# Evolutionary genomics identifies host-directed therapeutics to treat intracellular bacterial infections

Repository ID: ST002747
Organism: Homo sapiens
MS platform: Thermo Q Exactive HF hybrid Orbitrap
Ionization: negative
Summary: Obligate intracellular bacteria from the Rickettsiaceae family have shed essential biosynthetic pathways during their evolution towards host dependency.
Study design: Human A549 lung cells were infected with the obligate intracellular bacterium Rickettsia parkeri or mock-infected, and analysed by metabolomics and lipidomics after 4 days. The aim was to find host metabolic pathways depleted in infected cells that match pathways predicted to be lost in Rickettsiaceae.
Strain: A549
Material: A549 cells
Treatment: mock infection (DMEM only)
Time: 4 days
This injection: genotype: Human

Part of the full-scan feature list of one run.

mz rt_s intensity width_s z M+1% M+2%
189.0768 82 1.6e5 2 - - -
211.0976 82 1.5e5 2 - - -
269.1395 82 1.5e5 2 - - -
301.0907 82 1.5e5 2 - - -
182.0458 82 1.5e5 2 - - -
169.0869 82 1.4e5 3 - - -
273.1274 82 1.2e5 2 - - -
243.0874 82 1.2e5 3 - - -
183.0662 82 1.1e5 3 - - -
271.1554 82 1.1e5 2 - - -
111.0816 82 1.1e5 2 - - -
319.0025 82 1.1e5 3 - - -
315.1068 82 1.0e5 3 - - -
141.0921 82 1.0e5 2 - - -
229.0721 82 1.0e5 3 - - -
301.2026 82 1.0e5 2 - - -
181.9917 83 1.1e6 2 - - -
144.9917 83 1.0e6 2 - - -
127.0012 83 7.1e5 3 - - -
185.0819 83 6.8e5 3 - - -
115.0764 83 6.3e5 2 - - -
214.1449 83 5.5e5 2 - - -
124.9913 83 5.5e5 2 - - -
85.0295 83 5.5e5 2 - - -
143.0713 83 5.5e5 11 - - -
159.0074 83 5.4e5 2 - - -
241.1446 83 5.4e5 2 - - -
321.0915 83 4.6e5 2 - - -
138.0559 83 4.1e5 2 - - -
227.1289 83 4.0e5 2 - - -
201.0768 83 3.9e5 3 - - -
353.2339 83 3.8e5 3 1 20 -
249.1530 83 3.6e5 2 - - -
328.2316 83 3.4e5 2 1 34 -
164.0353 83 3.3e5 2 - - -
112.9991 83 3.3e5 2 - - -
225.0077 83 3.0e5 1 - - -
197.0490 83 3.0e5 2 - - -
229.1445 83 3.0e5 2 - - -
169.0667 83 2.9e5 2 - - -
261.1344 83 2.6e5 2 - - -
183.0332 83 2.4e5 2 - - -
155.0713 83 2.2e5 2 - - -
255.0873 83 2.2e5 3 - - -
287.1503 83 2.0e5 3 - - -
71.0138 83 1.8e5 2 - - -
257.1032 83 1.8e5 2 - - -
142.9960 83 1.7e5 2 - - -
153.0226 83 1.6e5 3 - - -
245.0965 83 1.6e5 2 - - -
213.0782 83 1.4e5 15 - - -
287.1139 83 1.4e5 2 - - -
217.1081 83 1.3e5 3 - - -
96.9601 83 1.3e5 3 - - -
273.1710 83 1.3e5 2 - - -
271.1188 83 1.3e5 2 - - -
273.0982 83 1.3e5 3 - - -
199.0613 83 1.3e5 2 - - -
381.0191 83 1.3e5 3 - - -
259.0823 83 1.2e5 2 - - -
197.0819 83 1.2e5 2 - - -
314.2162 83 1.2e5 2 - - -
283.1551 83 1.0e5 3 - - -
349.0128 83 9.9e4 2 - - -
285.1345 83 9.8e4 2 - - -
258.1533 83 1.3e6 2 1 24 -
189.1132 83 1.2e6 2 - - -
180.0336 83 8.2e5 2 - - -
279.0809 83 8.0e5 2 1 13 -
333.1125 83 6.8e5 2 - - -
502.2522 83 6.0e5 2 - - -
172.0978 83 4.8e5 2 - - -
145.0506 83 4.8e5 2 - - -
269.1314 83 4.2e5 2 - - -
167.9794 83 4.1e5 2 - - -
185.0277 83 4.1e5 2 - - -
95.0251 83 3.7e5 2 - - -
201.0881 83 3.2e5 2 - - -
286.1847 83 2.9e5 2 - - -
376.1725 83 2.9e5 2 - - -
830.5929 83 2.8e5 2 1 39 -
247.1186 83 2.8e5 2 - - -
447.1061 83 2.7e5 2 - - -
332.1465 83 2.7e5 2 - - -
203.1288 83 2.6e5 2 - - -
390.2686 83 2.6e5 2 - - -
371.0596 83 2.5e5 2 - - -
141.0168 83 2.4e5 2 - - -
388.2530 83 2.1e5 2 - - -
431.2151 83 1.8e5 2 - - -
456.2463 83 1.6e5 2 - - -
199.0071 83 1.6e5 2 - - -
332.1739 83 1.5e5 1 - - -
403.1838 83 1.4e5 2 - - -
233.1031 83 1.4e5 3 - - -
449.0063 83 1.3e5 3 - - -
747.5189 83 1.3e5 2 - - -
463.0226 83 1.3e5 2 - - -
303.1371 83 1.2e5 2 - - -
253.0751 83 1.2e5 2 - - -
513.0193 83 1.2e5 2 - - -
275.1501 83 1.1e5 2 - - -
325.1659 83 1.1e5 2 - - -
287.1867 83 1.0e5 2 - - -
371.2444 83 9.9e4 2 - - -
400.1339 83 9.9e4 2 - - -
776.5456 83 1.4e6 3 1 49 23
244.1377 83 1.2e6 2 1 21 -
804.5769 83 8.5e5 2 1 55 -
369.2284 83 6.6e5 2 1 23 -
802.5615 83 6.4e5 2 1 46 -
774.5303 83 4.1e5 2 1 42 -
362.8755 83 3.8e5 14 - - -
750.5296 83 2.7e5 3 1 44 -
748.5150 83 2.6e5 3 1 51 -
762.5664 83 2.5e5 2 - - -
277.1227 83 1.7e5 1 - - -
828.5770 83 1.2e5 3 - - -
231.0986 83 1.2e5 1 - - -
345.0916 83 1.2e5 2 - - -
386.2122 83 1.0e5 2 - - -
447.1346 84 2.7e5 2 - - -
147.0643 84 2.5e5 2 - - -
132.8677 84 4.1e5 2 - - -
248.0801 84 3.1e5 4 2 27 -
117.0557 85 1.2e6 2 - - -
94.9950 86 8.8e5 2 - - -
136.8630 86 6.5e5 3 - - -
68.9958 86 1.2e6 3 - - -
84.9512 86 5.5e5 3 - - -
162.9823 86 1.8e5 25 - - -
96.9696 86 1.4e5 16 - - -
187.9418 86 3.1e5 19 - - -
172.8677 86 2.5e5 10 - - -
136.9097 86 1.7e5 9 - - -
112.9819 86 1.5e5 3 - - -
192.9286 86 1.4e5 10 - - -
229.9371 86 1.4e5 9 - - -
167.0019 86 1.0e5 3 - - -
363.8759 86 1.0e5 10 1 39 -
336.8588 86 9.8e4 5 - - -
146.9385 87 1.3e6 12 1 3 -
180.8996 87 4.7e5 13 - - -
170.8708 87 4.1e5 6 - - -
98.0248 87 3.4e5 3 - - -
258.9158 87 2.8e5 11 - - -
126.8809 87 1.9e5 5 - - -
188.9331 87 1.9e5 11 - - -
155.0350 87 1.8e5 3 - - -
423.1656 87 1.8e5 3 - - -
240.9109 87 1.4e5 6 - - -
189.9316 87 1.3e5 11 - - -
207.9186 87 1.2e5 7 - - -
82.9542 87 9.7e5 3 - - -
112.9629 87 2.4e5 3 - - -
182.8965 87 1.4e5 15 - - -
163.8395 87 1.2e5 7 - - -
128.8780 87 1.2e5 7 - - -
189.8580 88 7.5e5 6 - - -
140.9860 88 2.4e5 19 - - -
102.9487 88 2.2e5 11 - - -
196.9104 88 9.9e4 3 - - -
180.9729 89 1.9e5 13 - - -
187.8610 89 1.2e6 6 1 3 -
132.8678 89 7.1e5 5 - - -
83.0363 89 3.9e5 3 - - -
158.8466 89 3.4e5 8 - - -
299.9190 89 2.5e5 13 1 13 -
128.9595 89 1.3e5 19 - - -
238.8583 89 1.1e5 5 - - -
134.0472 90 3.6e5 20 - - -
191.8550 90 1.3e5 6 - - -
141.8679 90 1.2e5 7 - - -
216.9804 90 1.8e5 5 - - -
206.9516 91 1.4e5 4 - - -
129.0556 91 1.2e6 4 - - -
185.0430 91 6.0e5 5 1 6 -
221.9028 91 2.6e5 15 - - -
175.0142 91 2.1e5 5 - - -
126.8809 91 1.4e5 8 - - -
113.0086 91 1.4e5 7 - - -
161.8424 91 1.3e5 8 - - -
243.9175 91 1.2e5 5 - - -
242.9284 91 1.1e5 5 - - -
315.8333 91 1.1e5 9 - - -
241.9205 92 1.7e5 5 - - -
258.8189 92 1.4e5 11 - - -
261.8130 92 1.1e5 10 - - -
100.9335 92 5.5e5 2 - - -
90.9874 92 2.5e5 7 - - -
199.9781 92 1.6e5 5 - - -
256.8220 92 1.3e5 12 - - -
265.8509 92 9.8e4 13 - - -
219.8453 93 1.6e5 10 - - -
97.0659 94 8.8e5 5 1 6 -
101.0244 94 3.3e5 7 - - -
159.0662 94 1.1e6 5 1 7 -
100.9336 94 1.0e6 2 - - -
259.8161 94 6.8e5 10 - - -
205.8396 94 4.9e5 8 - - -
